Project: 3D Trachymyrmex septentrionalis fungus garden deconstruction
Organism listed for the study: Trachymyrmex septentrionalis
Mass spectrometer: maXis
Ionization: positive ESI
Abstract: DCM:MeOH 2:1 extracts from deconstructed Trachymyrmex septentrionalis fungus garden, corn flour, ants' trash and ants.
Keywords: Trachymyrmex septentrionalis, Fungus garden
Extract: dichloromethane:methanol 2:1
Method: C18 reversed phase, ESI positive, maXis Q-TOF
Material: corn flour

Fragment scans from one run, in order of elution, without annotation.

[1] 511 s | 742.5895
tall | 347.176 / 403.239
medium | 291.114 / 348.180 / 459.302 / 404.242
short | 235.052

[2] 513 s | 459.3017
tall | 235.050 / 291.115 / 347.172
medium | 348.178 / 292.117 / 236.057 / 403.243 / 148.120 / 309.123 / 159.022

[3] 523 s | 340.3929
tall | 340.392
medium | 338.341
short | 296.334 / 114.091 / 111.082 / 130.160 / 107.087 / 192.182 / 97.102

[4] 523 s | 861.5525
tall | 415.174 / 527.299 / 471.237
medium | 528.309 / 472.241 / 563.227 / 416.180 / 581.235 / 619.288 / 620.299

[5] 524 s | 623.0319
tall | 623.032 / 540.005 / 477.989 / 558.017
medium | 475.992 / 393.970 / 455.986 / 620.706 / 415.973 / 413.976

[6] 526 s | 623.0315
tall | 623.033 / 540.006 / 477.989 / 558.017
medium | 393.970 / 620.704 / 455.988 / 475.994 / 415.970 / 413.977

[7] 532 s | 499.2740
tall | 499.273
medium | 300.322 / 301.329 / 496.546 / 497.393 / 443.423 / 158.156 / 284.329 / 215.088
short | 144.022

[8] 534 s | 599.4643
tall | 599.464 / 319.225
medium | 320.225 / 597.498
short | 301.211 / 124.090 / 596.627 / 597.447

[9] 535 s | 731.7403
tall | 366.370 / 367.379 / 349.348
medium | 350.346 / 435.302 / 331.333 / 156.129 / 268.262 / 275.125 / 254.250

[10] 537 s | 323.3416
tall | 323.342
medium | 321.319 / 282.311 / 284.291 / 154.065 / 321.255 / 133.107
short | 213.059 / 267.294 / 320.317

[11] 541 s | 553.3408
tall | 497.279 / 550.594 / 551.603
medium | 441.216 / 498.278 / 296.330 / 356.384 / 123.119 / 282.275
short | 145.105

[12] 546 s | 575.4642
tall | 575.463
medium | 319.223 / 277.215 / 295.230 / 320.228 / 573.506
short | 137.100 / 572.498 / 109.104 / 221.153

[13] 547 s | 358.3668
tall | 284.330 / 282.314 / 356.413
medium | 285.332 / 355.414 / 283.318 / 358.365 / 356.378

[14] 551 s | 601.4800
tall | 601.478 / 319.226
medium | 599.488 / 320.223 / 598.514 / 599.424 / 323.206
short | 150.144 / 342.202 / 229.197

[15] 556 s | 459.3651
tall | 459.366 / 457.349
medium | 338.370 / 177.163 / 109.103 / 167.032 / 175.146 / 213.168 / 285.266
short | 339.377

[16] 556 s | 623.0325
tall | 540.006 / 623.033 / 477.989 / 558.016 / 620.707 / 475.993
medium | 393.970 / 455.988 / 413.977 / 415.973

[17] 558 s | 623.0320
tall | 540.006 / 623.032 / 477.990 / 558.017 / 393.971 / 620.708 / 475.992
medium | 455.988 / 331.955 / 413.975

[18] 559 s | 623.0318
tall | 540.006 / 623.033 / 477.989 / 475.994 / 558.017 / 455.986 / 620.703
medium | 393.970 / 415.971 / 541.012

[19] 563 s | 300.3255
tall | 254.285 / 255.286
medium | 298.346 / 100.115 / 198.186 / 298.307 / 184.212 / 226.250 / 241.273
short | 111.113

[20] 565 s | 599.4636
tall | 599.463 / 317.210
medium | 318.214
short | 321.236 / 597.506 / 596.686

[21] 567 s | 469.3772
tall | 287.171 / 469.375 / 466.530
medium | 104.973 / 336.358 / 467.538 / 135.119 / 410.403 / 247.244 / 353.355

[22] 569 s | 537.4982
tall | 262.253
medium | 263.256 / 280.262 / 282.281 / 300.323 / 250.252
short | 281.267

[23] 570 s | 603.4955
tall | 603.496 / 325.210 / 323.197
medium | 321.237 / 324.202 / 326.217 / 601.521
short | 279.231 / 322.245 / 124.119

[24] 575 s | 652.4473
tall | 495.264 / 551.324 / 439.204 / 496.264 / 607.390
medium | 649.740 / 552.329 / 440.205 / 383.140 / 648.735

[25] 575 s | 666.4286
tall | 495.263 / 629.371 / 551.328 / 439.202 / 496.264
medium | 607.389 / 552.323 / 608.397 / 440.203 / 383.137

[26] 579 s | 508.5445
tall | 508.542 / 254.246 / 282.279
medium | 256.266 / 272.298 / 255.249 / 283.280 / 253.264 / 310.307
short | 226.215

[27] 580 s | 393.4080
tall | 310.348 / 354.372
medium | 109.102 / 123.115 / 111.122 / 340.349 / 175.143 / 154.155 / 311.280 / 161.135

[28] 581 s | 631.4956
tall | 474.312 / 530.375 / 586.438 / 475.316
medium | 418.250 / 531.379 / 587.441 / 419.255 / 476.320
short | 362.189

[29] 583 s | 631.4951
tall | 474.312 / 530.374 / 586.444 / 531.377 / 418.252
medium | 475.308 / 419.251 / 532.376 / 476.321 / 587.435

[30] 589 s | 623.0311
tall | 540.007 / 623.032 / 477.990 / 558.018 / 620.703 / 455.985
medium | 393.969 / 475.992 / 413.976 / 415.973

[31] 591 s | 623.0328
tall | 540.005 / 623.033 / 477.989 / 558.017 / 620.710
medium | 393.970 / 475.993 / 415.974 / 413.976 / 455.987

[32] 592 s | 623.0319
tall | 540.006 / 623.030 / 477.988 / 620.708 / 475.992 / 558.017
medium | 393.971 / 455.985 / 415.972 / 413.975

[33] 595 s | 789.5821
tall | 511.358 / 568.425 / 569.430 / 512.360 / 305.186
medium | 219.176 / 789.586 / 124.087 / 567.428 / 551.306

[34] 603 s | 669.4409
tall | 669.441
short | 622.040 / 481.252 / 121.103 / 111.124 / 167.110 / 666.512 / 95.079 / 214.164 / 283.170

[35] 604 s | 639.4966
tall | 639.494
medium | 337.272 / 359.256 / 338.280 / 636.699 / 283.263 / 635.693 / 637.502 / 123.114 / 113.094

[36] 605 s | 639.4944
tall | 639.493
medium | 303.228 / 337.269 / 356.385 / 636.709 / 359.254
short | 637.517 / 637.553 / 338.273 / 277.138

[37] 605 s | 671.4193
tall | 671.421
medium | 669.441
short | 669.560 / 669.603 / 669.357 / 669.317 / 137.135 / 123.069 / 235.245 / 631.478

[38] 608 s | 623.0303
tall | 623.030 / 620.705 / 540.006 / 558.014 / 477.985
medium | 413.980 / 455.987 / 475.996 / 393.973 / 415.974

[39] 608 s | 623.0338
tall | 540.006 / 623.031 / 620.707 / 558.019 / 477.988
medium | 415.969 / 455.990 / 393.972 / 351.960 / 475.991

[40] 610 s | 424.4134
tall | 338.376 / 424.412
medium | 339.376 / 406.415 / 323.334 / 95.087 / 144.105 / 340.360 / 98.107 / 352.380

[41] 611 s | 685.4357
tall | 685.436
short | 683.421

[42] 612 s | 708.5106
tall | 495.265 / 551.327 / 607.390 / 663.453 / 552.330 / 608.392 / 496.271
medium | 664.459 / 439.203 / 553.338

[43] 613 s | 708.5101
tall | 495.265 / 551.329 / 607.391 / 663.454 / 552.332 / 496.270
medium | 439.203 / 664.457 / 608.394 / 665.464

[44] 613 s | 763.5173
tall | 101.073
medium | 102.129 / 495.265 / 100.080 / 726.378 / 551.333 / 664.303
short | 98.075 / 552.357 / 663.490

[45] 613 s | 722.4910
tall | 685.436 / 551.327 / 495.265 / 607.390
medium | 552.333 / 496.268 / 663.456 / 608.393 / 439.201 / 686.438

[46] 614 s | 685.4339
tall | 685.434

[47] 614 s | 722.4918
tall | 685.435 / 495.263 / 551.327 / 607.389
medium | 608.394 / 663.451 / 496.264 / 552.333 / 439.198 / 686.437

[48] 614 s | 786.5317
tall | 124.088 / 551.327
medium | 607.388 / 495.265 / 552.338 / 125.089 / 663.451 / 496.268 / 123.096 / 439.204

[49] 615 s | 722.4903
tall | 685.434 / 495.265 / 551.326 / 607.390
medium | 663.453 / 552.329 / 608.394 / 496.267 / 439.202 / 664.462

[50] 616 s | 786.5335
tall | 124.088 / 551.327 / 495.264 / 607.391
medium | 663.449 / 123.093 / 552.327 / 496.269 / 125.088 / 608.393

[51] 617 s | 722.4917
tall | 685.436 / 551.329 / 495.265
medium | 607.392 / 663.457 / 552.334 / 496.268 / 608.394 / 439.202
short | 686.442

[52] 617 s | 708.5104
tall | 551.328 / 495.265 / 607.391 / 663.452 / 552.331 / 608.395 / 496.270
medium | 664.456 / 439.203 / 553.334

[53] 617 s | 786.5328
tall | 124.088
medium | 551.328 / 495.268 / 607.393 / 125.085 / 663.456 / 123.091 / 552.334 / 664.458 / 608.392

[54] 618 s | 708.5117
tall | 551.328 / 495.265 / 607.392 / 663.455 / 608.394 / 552.331 / 496.268
medium | 439.202 / 664.455 / 553.335

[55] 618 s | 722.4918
tall | 685.435 / 495.265 / 551.328 / 607.390
medium | 552.331 / 663.453 / 496.269 / 608.395 / 439.204
short | 664.455

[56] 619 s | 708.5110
tall | 495.266 / 551.327 / 607.390 / 552.332 / 496.269 / 663.452 / 608.397
medium | 439.204 / 664.454 / 497.271

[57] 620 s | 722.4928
tall | 685.435 / 495.263 / 551.326 / 607.389
medium | 663.452 / 552.327 / 608.394 / 496.267 / 439.202 / 664.460

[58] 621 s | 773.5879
tall | 773.588 / 219.174
medium | 220.179 / 509.343
short | 455.295 / 511.354

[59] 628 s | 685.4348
tall | 685.435 / 615.495
medium | 616.500
short | 617.509

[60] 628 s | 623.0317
tall | 540.009 / 623.028 / 477.990 / 620.708 / 558.013
medium | 455.989 / 393.971 / 476.000 / 415.971 / 351.958

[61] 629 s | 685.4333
tall | 685.434
medium | 615.497 / 616.495
short | 505.330 / 495.260 / 683.555 / 617.486 / 683.458 / 552.339 / 226.052

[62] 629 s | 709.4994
tall | 641.511 / 642.514
medium | 643.521 / 495.268 / 607.390 / 552.334 / 551.322 / 663.454 / 641.434 / 608.397

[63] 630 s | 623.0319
tall | 540.007 / 623.031 / 620.706 / 477.988 / 393.974 / 558.020
medium | 289.942 / 333.956 / 455.981 / 204.972

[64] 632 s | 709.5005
tall | 641.513 / 642.519
medium | 607.391 / 643.514 / 495.265 / 551.332 / 300.327 / 663.443 / 496.252 / 608.411

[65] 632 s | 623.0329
tall | 540.009 / 623.032 / 620.708 / 477.993 / 558.015
medium | 455.988 / 393.970 / 475.994 / 415.976 / 413.973

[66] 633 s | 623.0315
tall | 623.033 / 540.009 / 620.709 / 477.988 / 558.021
medium | 393.971 / 413.978 / 475.991 / 300.328 / 455.989

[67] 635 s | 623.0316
tall | 620.705 / 540.008 / 623.034 / 558.016 / 477.988 / 393.972
medium | 475.996 / 300.325 / 413.979 / 415.975

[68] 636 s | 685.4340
tall | 685.432 / 615.496
medium | 616.496 / 323.139
short | 441.217 / 337.280 / 505.339 / 683.499 / 249.161 / 615.371

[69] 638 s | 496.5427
tall | 300.322 / 494.531
medium | 301.329 / 114.098 / 109.103 / 336.378 / 179.179 / 381.824 / 175.152 / 494.480

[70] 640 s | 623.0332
tall | 540.006 / 623.031 / 477.988 / 558.018 / 393.975
medium | 475.990 / 620.703 / 455.989 / 331.952 / 541.004

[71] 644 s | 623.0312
tall | 540.002 / 623.031 / 477.990 / 620.704 / 558.015 / 475.995
medium | 413.980 / 455.989 / 393.970 / 415.971

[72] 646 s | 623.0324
tall | 540.005 / 623.032 / 620.704 / 477.990
medium | 558.018 / 541.010 / 475.988 / 455.986 / 415.971 / 331.955

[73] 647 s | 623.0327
tall | 623.032 / 540.007 / 477.985 / 620.704 / 393.967
medium | 558.018 / 455.989 / 415.969 / 300.324 / 475.990

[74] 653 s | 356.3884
tall | 354.408 / 310.343
medium | 356.391 / 268.299
short | 311.346 / 254.287

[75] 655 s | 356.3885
tall | 354.408 / 310.344
medium | 300.322 / 356.384 / 268.302 / 311.345 / 282.312 / 338.378 / 184.208
short | 254.282

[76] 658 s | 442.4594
tall | 356.386 / 340.393 / 338.379
medium | 357.386 / 424.448 / 339.381 / 338.345 / 354.381 / 300.341 / 268.308

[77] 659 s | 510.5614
tall | 356.388 / 357.391
medium | 338.371 / 340.391
short | 358.392 / 283.261 / 508.573

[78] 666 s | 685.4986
tall | 617.512 / 618.520
medium | 619.526 / 323.147 / 617.439
short | 505.329

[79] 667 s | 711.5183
tall | 643.526 / 644.526
medium | 645.538 / 327.218 / 181.084

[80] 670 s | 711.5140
tall | 643.531 / 644.538
medium | 645.542 / 329.247 / 421.301 / 137.054
short | 230.157 / 452.179 / 597.428

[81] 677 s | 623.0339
tall | 540.006 / 623.038 / 620.712 / 558.017 / 477.987 / 455.997 / 393.969 / 475.990
medium | 291.938 / 351.967

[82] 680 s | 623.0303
tall | 540.008 / 623.025 / 477.985 / 620.705 / 475.995 / 455.985
medium | 331.954 / 393.975 / 541.004 / 351.960

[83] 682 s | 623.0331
tall | 540.010 / 623.034 / 620.703 / 477.995 / 558.010 / 455.989 / 351.963 / 393.976
medium | 331.946 / 475.987

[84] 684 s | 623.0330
tall | 623.029 / 540.006 / 477.986 / 620.716 / 558.021
medium | 351.960 / 455.989 / 393.971 / 475.993 / 125.992

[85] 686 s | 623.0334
tall | 540.009 / 623.034 / 620.702 / 558.016 / 477.987 / 393.972
medium | 455.979 / 415.974 / 540.999 / 581.457

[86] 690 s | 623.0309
tall | 540.007 / 623.033 / 558.019 / 477.989 / 620.698 / 455.985 / 393.969
medium | 476.000 / 413.985 / 415.977

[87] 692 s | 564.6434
tall | 564.641
medium | 310.314 / 282.284 / 328.358 / 311.312
short | 327.342 / 299.310 / 277.146 / 356.393 / 284.329

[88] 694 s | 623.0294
tall | 623.032 / 540.009 / 477.991
medium | 620.706 / 393.966 / 455.990 / 331.953 / 558.040 / 351.961 / 413.992

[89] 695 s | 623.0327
tall | 623.031 / 540.005 / 620.709 / 475.996 / 393.963 / 477.991
medium | 415.977 / 455.980 / 539.946 / 558.013

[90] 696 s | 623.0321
tall | 540.003 / 623.026 / 558.014 / 477.989 / 620.702
medium | 289.943 / 455.977 / 331.952 / 475.991 / 415.966

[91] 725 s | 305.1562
tall | 305.158
short | 257.136 / 303.190 / 261.150 / 229.115

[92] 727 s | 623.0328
tall | 623.034 / 540.007 / 620.705 / 558.016 / 477.992 / 413.976
medium | 393.973 / 331.954 / 476.005 / 455.987

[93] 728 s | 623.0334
tall | 540.005 / 623.031 / 477.990 / 620.708 / 558.019 / 455.987
medium | 393.970 / 475.995 / 413.975 / 289.946

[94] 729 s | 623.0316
tall | 623.032 / 540.007 / 620.703 / 477.989 / 558.016
medium | 475.995 / 393.969 / 455.988 / 413.977 / 331.955

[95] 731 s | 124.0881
tall | 124.088
medium | 107.070 / 121.091 / 114.033 / 109.071

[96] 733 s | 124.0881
tall | 124.087
medium | 121.090 / 122.095 / 110.076

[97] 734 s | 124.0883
tall | 124.089
medium | 107.063 / 122.096
short | 108.064 / 121.090 / 106.069

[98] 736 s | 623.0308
tall | 540.007 / 623.031 / 477.989 / 558.014
medium | 393.968 / 455.985 / 475.993 / 415.973 / 541.009 / 351.958

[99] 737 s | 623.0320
tall | 540.004 / 623.031 / 477.991 / 558.021
medium | 475.994 / 455.986 / 413.976 / 393.971 / 331.954 / 415.968

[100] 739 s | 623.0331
tall | 623.033 / 540.007 / 477.985 / 558.014 / 393.970
medium | 475.992 / 413.975 / 455.986 / 331.957 / 415.975

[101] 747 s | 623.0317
tall | 540.005 / 623.032 / 477.989 / 558.015
medium | 393.970 / 475.992 / 455.986 / 413.976 / 415.972 / 541.009

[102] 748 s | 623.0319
tall | 540.006 / 623.032 / 477.990 / 558.016
medium | 393.970 / 475.995 / 455.987 / 413.976 / 415.973 / 541.009

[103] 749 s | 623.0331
tall | 540.005 / 623.030 / 477.988 / 558.015 / 393.969
medium | 475.993 / 455.986 / 415.971 / 413.975 / 331.953

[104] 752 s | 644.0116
tall | 644.008 / 602.020
medium | 250.949 / 380.849 / 502.690 / 282.885 / 622.036 / 135.114 / 234.879 / 316.940

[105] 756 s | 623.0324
tall | 540.006 / 623.032 / 477.989 / 558.016
medium | 475.995 / 393.969 / 455.987 / 413.976 / 541.009 / 415.974

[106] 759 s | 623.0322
tall | 540.005 / 623.031 / 477.988 / 558.015
medium | 393.969 / 475.992 / 455.987 / 413.975 / 415.972 / 331.953

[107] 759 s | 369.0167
tall | 124.088 / 247.932 / 250.934 / 270.943 / 335.246 / 149.062 / 228.983 / 156.998 / 254.899 / 328.999

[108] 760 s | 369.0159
tall | 124.093 / 250.936 / 247.936 / 338.201 / 156.996 / 339.225 / 256.921 / 290.932 / 270.973 / 237.849

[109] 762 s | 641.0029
tall | 602.024
medium | 603.036 / 214.915 / 540.007 / 622.031 / 337.206 / 561.988 / 115.044 / 266.911 / 574.676

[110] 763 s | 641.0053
tall | 602.021
medium | 603.023 / 622.026 / 455.983 / 540.007 / 582.027 / 351.963 / 637.968 / 640.997 / 373.964

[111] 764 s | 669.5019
tall | 622.037 / 602.024 / 540.011 / 623.026
medium | 637.967 / 604.038 / 522.731 / 603.015 / 582.023 / 222.987

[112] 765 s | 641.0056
tall | 602.025
medium | 640.998 / 603.039 / 538.011 / 507.449 / 540.003 / 582.018 / 517.995 / 519.994 / 522.219

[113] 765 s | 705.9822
tall | 644.010 / 705.982
medium | 602.021 / 645.017 / 622.028 / 582.008 / 622.165 / 658.155 / 234.882 / 645.999

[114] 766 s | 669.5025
tall | 622.027 / 602.025
medium | 623.030 / 540.000 / 582.021 / 640.967 / 477.995 / 561.977 / 629.010 / 135.084

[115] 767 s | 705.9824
tall | 644.014 / 705.984
medium | 602.019 / 582.023 / 622.027 / 538.372 / 667.496 / 645.007 / 437.293 / 602.825

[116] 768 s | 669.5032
tall | 622.029 / 602.024 / 623.042
medium | 540.006 / 582.017 / 603.031 / 624.064 / 229.893 / 544.287 / 341.229

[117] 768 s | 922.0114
tall | 922.013
medium | 622.032 / 677.972 / 607.463 / 647.169 / 479.004 / 214.916 / 602.022 / 658.417 / 774.071

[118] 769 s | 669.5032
tall | 622.032 / 602.030 / 540.006
medium | 623.029 / 603.029 / 648.979 / 561.963 / 334.899 / 520.996 / 624.017
